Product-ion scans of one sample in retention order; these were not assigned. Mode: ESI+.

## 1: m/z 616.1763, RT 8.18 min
221.1124[25] 419.3501[125] 475.4130[100] 548.5005[90] 557.1743[29] 576.3312[27] 576.5324[956] 589.4554[244] 589.5262[1000] 590.5059[27] 599.3738[27] 616.1730[543]

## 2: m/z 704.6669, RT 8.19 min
59.0626[67] 184.0715[52] 264.2695[26] 280.2688[36] 581.5304[24] 616.1851[82] 628.5936[188] 646.5302[45] 650.6293[20] 668.5915[1000] 668.6422[118] 669.5424[23] 679.3707[21] 679.4776[30] 679.5610[30] 679.5895[67] 679.6526[41] 704.6650[367]

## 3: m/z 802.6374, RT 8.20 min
184.0724[1000] 185.0757[109] 643.5994[129] 725.5026[23] 784.5820[602] 784.6711[24]

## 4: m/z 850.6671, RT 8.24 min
184.0721[101] 300.2890[8] 632.6292[7] 650.6456[48] 667.6061[11] 668.6534[84] 787.5576[18] 791.6136[13] 808.5901[17] 812.6910[14] 820.5314[9] 820.6620[136] 830.6229[369] 850.6701[1000]

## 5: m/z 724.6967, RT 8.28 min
59.0618[173] 583.5201[20] 622.6085[138] 623.6117[21] 640.6207[229] 651.6307[62] 664.4574[39] 666.6307[35] 666.6572[24] 669.5368[1000] 669.5998[114] 669.6423[104] 724.6887[872]

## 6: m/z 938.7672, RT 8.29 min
149.0225[29] 184.0727[303] 391.2832[148] 419.3502[30] 475.4117[51] 548.5012[76] 815.6943[1000] 938.7632[82]

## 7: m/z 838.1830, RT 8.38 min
654.6122[663] 655.6176[95] 778.6063[1000] 779.6102[255]

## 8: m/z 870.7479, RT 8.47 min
184.0715[137] 264.2674[198] 614.6232[114] 616.6345[41] 629.5381[20] 632.6323[407] 650.6433[35] 670.6245[27] 671.6273[332] 783.5774[28] 794.6835[813] 812.6296[1000] 870.7413[421]

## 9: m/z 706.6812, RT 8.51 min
59.0622[138] 264.2668[8] 630.6158[32] 670.6085[364] 706.6793[1000]

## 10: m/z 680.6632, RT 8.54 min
59.0621[193] 381.2995[23] 495.2618[29] 551.3256[52] 603.5292[14] 604.6071[19] 607.3895[57] 616.1750[100] 617.1735[13] 636.6270[105] 637.3063[23] 644.5932[58] 645.5508[38] 645.5953[105] 654.6370[260] 662.6350[31] 663.4513[230] 676.5340[14] 676.6173[563] 680.6642[1000]

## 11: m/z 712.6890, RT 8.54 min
59.0621[60] 252.2657[40] 264.2676[435] 282.2778[54] 495.2737[38] 551.3309[50] 579.5261[50] 600.6017[56] 607.3864[64] 612.6041[144] 616.1650[54] 630.6191[1000] 631.6286[25] 648.6263[254] 648.6536[25] 649.0823[20] 654.6353[66] 654.6651[38] 663.4529[147] 676.6149[153] 676.6394[44] 680.5790[31] 680.6630[424] 693.4756[36] 693.5565[31] 693.5844[55] 693.6067[71] 712.6896[248]

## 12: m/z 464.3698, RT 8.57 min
74.0972[263] 149.0220[521] 167.0316[96] 167.0467[38] 171.1362[41] 191.0676[20] 209.0777[28] 261.1476[56] 279.1575[189] 391.2826[1000] 419.3110[57] 429.0813[34] 429.3707[31] 431.0891[31] 436.1869[41] 436.2783[41] 436.3423[933] 436.3932[21] 447.1144[66] 447.3435[21] 464.3716[221]

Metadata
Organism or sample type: Mus musculus
Sample: material: plasma; time: 10 months; treatment: maternal control diet plus BPA
Data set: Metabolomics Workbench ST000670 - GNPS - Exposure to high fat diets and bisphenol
